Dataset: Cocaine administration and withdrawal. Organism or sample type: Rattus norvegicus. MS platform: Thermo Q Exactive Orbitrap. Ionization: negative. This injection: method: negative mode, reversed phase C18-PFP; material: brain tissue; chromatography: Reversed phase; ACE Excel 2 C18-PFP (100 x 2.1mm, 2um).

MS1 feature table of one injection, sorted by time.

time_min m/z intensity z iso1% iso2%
5.99 524.5 1.0e4 - - -
5.99 181.1 1.0e4 - - -
5.99 748.9 9.9e3 - - -
5.99 425.4 9.5e3 - - -
5.99 938.3 9.1e3 - - -
5.99 361.3 8.7e3 - - -
5.99 163.1 6.6e3 - - -
5.99 824.7 6.4e3 - - -
5.99 289.4 6.3e3 - - -
5.99 165.1 6.2e3 - - -
5.99 980.8 5.4e4 - - -
5.99 423.5 5.4e4 - - -
5.99 413.1 3.3e4 - - -
5.99 690.8 3.1e4 - - -
5.99 976.4 3.1e4 - - -
5.99 753.5 3.1e4 - - -
5.99 389.2 3.1e4 - - -
5.99 475.4 3.1e4 - - -
5.99 709.0 3.0e4 - - -
5.99 630.7 2.4e4 - - -
5.99 730.8 2.2e4 1 75 -
5.99 899.6 2.2e4 - - -
5.99 894.4 2.2e4 - - -
5.99 476.6 2.0e4 - - -
5.99 295.4 1.7e4 - - -
5.99 822.4 1.5e4 - - -
5.99 640.6 1.5e4 - - -
5.99 722.8 1.3e4 - - -
5.99 680.6 1.3e4 - - -
5.99 784.9 1.2e4 - - -
5.99 801.6 1.2e4 - - -
5.99 167.1 1.1e4 - - -
5.99 221.1 1.1e4 - - -
5.99 993.0 1.0e4 - - -
5.99 928.5 9.8e3 - - -
5.99 624.5 8.6e3 - - -
5.99 841.8 8.5e3 - - -
5.99 457.4 8.1e3 - - -
5.99 625.4 8.0e3 - - -
5.99 193.2 7.7e3 - - -
5.99 567.7 7.1e3 - - -
5.99 207.2 6.9e3 - - -
5.99 147.2 6.7e3 - - -
6.00 535.5 3.9e4 1 33 -
6.00 773.6 3.7e4 - - -
6.00 852.9 3.1e4 - - -
6.00 723.3 2.7e4 1 24 -
6.00 827.7 2.6e4 - - -
6.00 692.2 2.2e4 - - -
6.00 293.4 2.0e4 - - -
6.00 771.8 1.9e4 - - -
6.00 851.6 1.8e4 - - -
6.00 870.5 1.8e4 - - -
6.00 563.5 1.7e4 - - -
6.00 733.4 1.6e4 - - -
6.00 719.6 1.5e4 - - -
6.00 930.9 1.5e4 - - -
6.00 89.0 1.5e4 - - -
6.00 205.1 1.5e4 - - -
6.00 183.1 1.3e4 - - -
6.00 763.6 9.1e3 - - -
6.00 745.8 8.8e3 - - -
6.00 575.7 8.8e3 - - -
6.00 412.1 8.1e3 - - -
6.00 788.5 7.2e3 - - -
6.00 847.4 5.3e4 - - -
6.00 687.5 2.6e4 - - -
6.00 674.7 2.0e4 - - -
6.00 675.7 1.4e4 - - -
6.00 439.0 1.3e4 - - -
6.00 934.4 9.1e3 - - -
6.01 461.5 2.2e4 - - -
6.01 958.5 2.0e4 - - -
6.01 939.5 1.8e4 - - -
6.01 617.0 1.3e4 - - -
6.01 261.3 1.1e4 - - -
6.01 452.4 1.1e4 - - -
6.01 201.2 8.0e3 - - -
6.01 614.3 7.8e3 - - -
6.01 816.8 5.7e3 - - -
6.02 403.4 4.7e4 - - -
6.02 897.9 3.8e4 1 57 -
6.02 329.4 3.7e4 - - -
6.02 679.8 2.8e4 - - -
6.02 343.4 2.4e4 - - -
6.02 520.5 1.9e4 - - -
6.02 709.3 1.7e4 - - -
6.02 350.5 1.4e4 - - -
6.02 449.5 1.4e4 - - -
6.02 593.1 1.3e4 - - -
6.02 254.6 1.2e4 - - -
6.02 479.6 1.2e4 - - -
6.02 853.5 9.9e3 - - -
6.02 197.2 8.9e3 - - -
6.02 474.4 7.4e3 - - -
6.02 215.3 7.1e3 - - -
6.03 658.8 5.1e4 - - -
6.03 760.6 4.5e4 1 70 -
6.03 414.4 3.4e4 - - -
6.03 789.5 3.2e4 - - -
6.03 687.9 3.1e4 - - -
6.03 267.3 2.3e4 - - -
6.03 673.6 2.3e4 - - -
6.03 451.4 2.2e4 - - -
6.03 649.7 1.9e4 - - -
6.03 686.3 1.7e4 - - -
6.03 913.2 1.6e4 - - -
6.03 606.3 1.5e4 - - -
6.03 553.4 1.5e4 - - -
6.03 580.1 1.4e4 - - -
6.03 705.3 1.4e4 - - -
6.03 787.5 1.1e4 - - -
6.03 247.2 6.7e3 - - -
6.03 152.2 6.4e3 - - -
6.03 131.1 5.6e3 - - -
6.03 641.7 5.5e3 - - -
6.03 556.3 4.9e4 - - -
6.03 632.1 3.9e4 - - -
6.03 718.6 3.8e4 - - -
6.03 957.3 3.6e4 - - -
6.03 385.0 3.2e4 - - -
6.03 693.7 2.6e4 - - -
6.03 898.4 2.6e4 - - -
6.03 800.3 2.1e4 - - -
6.03 634.7 1.7e4 1 59 -
6.03 714.7 1.6e4 - - -
6.03 558.3 1.5e4 - - -
6.03 387.3 1.3e4 - - -
6.03 495.6 1.2e4 - - -
6.03 639.6 1.1e4 - - -
6.03 925.7 1.1e4 - - -
6.03 698.7 1.1e4 - - -
6.03 574.7 1.0e4 - - -
6.03 867.2 9.7e3 - - -
6.03 612.6 6.4e3 - - -
6.03 628.8 5.3e3 - - -
6.04 850.6 4.0e4 - - -
6.04 657.6 4.0e4 - - -
6.04 845.6 2.6e4 - - -
6.04 955.3 2.5e4 - - -
6.04 636.9 2.4e4 - - -
6.04 852.5 2.0e4 - - -
6.04 905.3 1.9e4 - - -
6.04 908.7 1.8e4 - - -
6.04 670.8 1.7e4 - - -
6.04 685.5 1.6e4 - - -
6.04 868.9 1.4e4 - - -
6.04 669.0 1.3e4 - - -
6.04 404.3 1.2e4 - - -
6.04 611.8 9.2e3 - - -
6.04 509.6 9.0e3 - - -
6.04 991.0 7.5e3 - - -
6.04 549.6 7.0e3 - - -
6.04 239.2 6.3e3 - - -
6.04 382.7 5.3e3 - - -
6.05 782.7 5.1e4 - - -
6.05 291.3 3.0e4 - - -
6.05 364.6 2.3e4 - - -
6.05 917.3 2.3e4 - - -
6.05 113.0 2.2e4 - - -
6.05 828.9 1.6e4 - - -
6.05 591.9 1.6e4 - - -
6.05 762.6 1.5e4 - - -
6.05 508.6 1.4e4 - - -
6.05 429.5 1.3e4 - - -
6.05 999.7 1.2e4 - - -
6.05 756.9 1.1e4 - - -
6.05 816.1 1.0e4 - - -
6.05 551.3 9.8e3 - - -
6.05 225.3 9.8e3 - - -
6.05 307.4 9.2e3 - - -
6.05 181.1 7.2e3 - - -
6.05 950.8 6.6e3 - - -
6.05 830.4 2.1e4 - - -
6.05 481.4 2.1e4 - - -
6.05 954.6 1.9e4 - - -
6.05 812.6 1.3e4 - - -
6.05 986.7 1.2e4 1 49 -
6.05 678.8 1.2e4 - - -
6.05 927.7 1.1e4 1 84 -
6.05 926.1 1.0e4 - - -
6.05 626.3 8.1e3 - - -
6.05 933.3 7.6e3 - - -
6.05 777.7 7.3e3 - - -
6.05 602.4 6.6e3 - - -
6.05 740.8 6.1e3 - - -
6.06 143.1 2.1e4 - - -
6.06 694.6 1.5e4 - - -
6.06 800.6 1.4e4 - - -
6.06 953.7 1.2e4 - - -
6.06 477.4 1.0e4 - - -
6.06 690.7 8.6e3 - - -
6.06 105.0 7.3e3 - - -
6.06 676.6 6.8e3 - - -
6.06 187.1 5.7e3 - - -
6.07 620.5 3.3e4 - - -
6.07 944.0 2.0e4 - - -
6.07 844.7 1.5e4 - - -
6.07 843.9 1.1e4 - - -
6.07 729.8 1.1e4 - - -
6.07 818.5 1.0e4 - - -
6.07 776.3 9.1e3 - - -
6.07 947.3 8.4e3 - - -
6.07 348.4 8.2e3 - - -
6.07 618.9 7.2e3 - - -
6.07 572.1 7.0e3 - - -
6.07 472.5 5.8e3 - - -
6.07 323.5 5.6e3 - - -
6.07 310.3 5.6e3 - - -
6.08 506.4 4.7e4 1 39 -
6.08 903.0 4.1e4 - - -
6.08 327.3 3.3e4 - - -
6.08 570.1 2.1e4 1 18 -
6.08 907.4 2.0e4 - - -
6.08 851.6 1.6e4 - - -
6.08 822.3 1.2e4 1 69 -
6.08 929.3 1.1e4 - - -
6.08 589.7 1.0e4 - - -
6.08 613.4 9.7e3 - - -
6.08 700.3 8.9e3 - - -
6.08 127.1 8.4e3 - - -
6.08 784.1 5.7e3 - - -
6.08 402.2 4.8e4 - - -
6.08 448.6 4.4e4 - - -
6.08 885.4 3.1e4 - - -
6.08 850.1 3.0e4 - - -
6.08 459.4 2.7e4 - - -
6.08 836.5 2.6e4 - - -
6.08 912.2 2.5e4 - - -
6.08 869.7 1.9e4 - - -
6.08 927.0 1.8e4 - - -
6.08 701.7 1.5e4 - - -
6.08 942.2 1.5e4 - - -
6.08 473.4 1.4e4 - - -
6.08 792.9 1.4e4 1 53 -
6.08 250.2 1.2e4 - - -
6.08 920.4 1.2e4 - - -
6.08 819.6 1.1e4 - - -
6.08 361.3 1.1e4 - - -
6.08 693.4 1.0e4 - - -
6.08 257.3 9.3e3 - - -
6.08 934.9 8.0e3 - - -
6.08 797.8 7.5e3 - - -
6.08 501.0 6.8e3 - - -
6.08 439.3 6.4e3 - - -
6.08 155.1 6.4e3 - - -
6.08 499.4 5.9e3 - - -
6.08 738.6 5.2e3 - - -
6.09 431.3 2.8e4 1 40 -
6.09 985.2 1.6e4 - - -
6.09 820.7 1.4e4 - - -
6.09 918.9 1.4e4 - - -
6.09 421.8 1.3e4 - - -
6.09 736.5 1.3e4 - - -
6.09 617.7 1.3e4 - - -
6.09 924.3 1.2e4 - - -
6.09 974.4 1.2e4 - - -
6.09 972.7 1.0e4 - - -
6.09 360.5 1.0e4 - - -
6.09 949.3 9.0e3 - - -
6.09 994.7 7.9e3 - - -
6.09 482.4 7.2e3 - - -
6.10 885.7 4.2e4 - - -
6.10 912.5 2.0e4 - - -
6.10 959.6 1.6e4 - - -
6.10 734.9 1.5e4 - - -
6.10 433.4 1.1e4 - - -
6.10 717.0 1.1e4 - - -
6.10 636.7 9.0e3 - - -
6.10 951.5 8.1e3 - - -
6.10 522.4 8.0e3 - - -
6.10 319.5 6.4e3 - - -
6.10 305.3 4.4e4 1 27 -
6.10 620.7 4.2e4 - - -
6.10 393.2 2.8e4 - - -
6.10 423.0 2.0e4 - - -
6.10 892.2 1.6e4 1 61 -
6.10 931.4 1.5e4 - - -
6.10 909.5 1.5e4 - - -
6.10 968.2 1.2e4 - - -
6.10 774.7 1.1e4 - - -
6.10 623.7 1.0e4 - - -
6.10 785.6 1.0e4 - - -
6.10 775.6 9.1e3 - - -
6.10 744.7 8.1e3 - - -
6.10 840.7 7.5e3 - - -
6.11 835.5 5.0e4 - - -
6.11 895.3 5.0e4 - - -
6.11 869.3 1.9e4 - - -
6.11 930.3 1.4e4 - - -
6.11 383.6 1.0e4 - - -
6.11 533.5 1.0e4 - - -
6.11 828.6 1.0e4 - - -
6.11 94.9 9.9e3 - - -
6.11 928.1 9.4e3 - - -
6.11 939.1 9.0e3 - - -
6.11 551.6 8.3e3 - - -
6.11 803.0 8.2e3 - - -
6.11 593.1 7.4e3 - - -
6.11 298.3 6.3e3 - - -
6.11 752.7 5.6e3 - - -
6.11 152.1 5.5e3 - - -
6.11 682.7 5.1e3 - - -
6.12 404.4 1.5e4 - - -
6.12 881.6 1.4e4 - - -
6.12 845.8 1.3e4 - - -
6.12 923.3 1.2e4 - - -
6.12 941.4 1.2e4 - - -
6.12 819.9 1.1e4 - - -
6.12 796.7 1.1e4 - - -
6.12 838.6 1.0e4 - - -
6.12 783.7 9.3e3 - - -
6.12 605.8 7.9e3 - - -
6.12 579.7 7.5e3 - - -
6.12 389.2 6.8e3 - - -
6.12 678.0 6.6e3 - - -
6.12 748.3 6.5e3 - - -
6.12 956.3 2.8e4 - - -
6.12 936.6 2.0e4 - - -
6.12 668.6 1.2e4 - - -
6.12 971.8 1.1e4 - - -
6.12 667.5 8.6e3 - - -
6.12 973.9 7.0e3 - - -
6.12 370.6 6.5e3 - - -
6.12 977.5 6.3e3 - - -
6.12 130.1 5.6e3 - - -
6.13 353.2 3.3e4 - - -
6.13 959.2 1.5e4 - - -
6.13 965.6 1.4e4 1 49 -
6.13 946.1 1.4e4 - - -
6.13 596.4 1.2e4 - - -
6.13 938.3 1.2e4 - - -
6.13 813.6 1.0e4 - - -
6.13 689.6 8.7e3 - - -
6.13 997.9 7.2e3 - - -
6.13 587.6 5.3e3 - - -
6.13 457.2 5.1e3 - - -
6.14 923.9 1.6e4 - - -
6.14 709.7 8.9e3 - - -
6.14 963.3 8.0e3 - - -
6.14 458.4 6.4e3 - - -
6.14 652.6 6.4e3 - - -
6.14 600.6 6.4e3 - - -
6.14 406.5 6.2e3 - - -
6.15 895.0 5.1e4 - - -
6.15 890.3 3.4e4 - - -
6.15 878.4 2.3e4 1 45 -
6.15 978.4 2.2e4 - - -
6.15 986.0 1.7e4 1 65 -
6.15 443.4 1.4e4 - - -
6.15 984.8 1.4e4 - - -
6.15 941.9 1.3e4 - - -
6.15 992.0 1.2e4 - - -
6.15 934.3 1.1e4 - - -
6.15 967.5 8.5e3 - - -
6.15 699.8 8.1e3 - - -
6.15 607.9 7.2e3 - - -
6.15 698.6 7.0e3 - - -
6.15 784.7 6.3e3 - - -
6.15 360.4 5.9e3 - - -
6.15 639.7 5.7e3 - - -
6.15 901.4 2.6e4 - - -
6.15 692.4 1.4e4 - - -
6.15 616.8 1.1e4 - - -
6.15 375.1 7.9e3 - - -
6.15 770.7 7.7e3 - - -
6.15 205.2 6.8e3 - - -
6.15 526.8 5.1e3 - - -
6.16 946.6 1.5e4 - - -
6.16 960.0 1.4e4 - - -
6.16 937.1 1.1e4 - - -
6.16 583.9 9.2e3 - - -
6.16 988.9 9.1e3 - - -
6.16 328.6 8.6e3 - - -
6.16 584.8 8.5e3 - - -
6.16 362.4 8.5e3 - - -
6.16 825.9 7.3e3 - - -
6.17 957.2 3.1e4 - - -
6.17 719.6 2.2e4 1 48 -
6.17 917.8 1.9e4 - - -
6.17 727.7 1.8e4 1 62 -
6.17 911.2 1.8e4 - - -
6.17 944.7 1.4e4 - - -
6.17 947.1 1.3e4 1 69 -
6.17 670.7 1.2e4 1 62 -
6.17 780.5 1.2e4 - - -
6.17 465.4 1.1e4 - - -
6.17 805.9 9.1e3 - - -
6.17 905.6 8.4e3 - - -
6.17 574.5 6.0e3 - - -
6.18 943.1 2.0e4 - - -
6.18 319.4 1.8e4 - - -
6.18 883.4 1.8e4 - - -
6.18 954.0 1.5e4 - - -
6.18 894.1 1.3e4 - - -
6.18 880.7 1.3e4 - - -
6.18 843.6 1.2e4 - - -
6.18 320.4 8.5e3 - - -
6.18 583.4 8.0e3 - - -
6.18 733.5 7.1e3 - - -
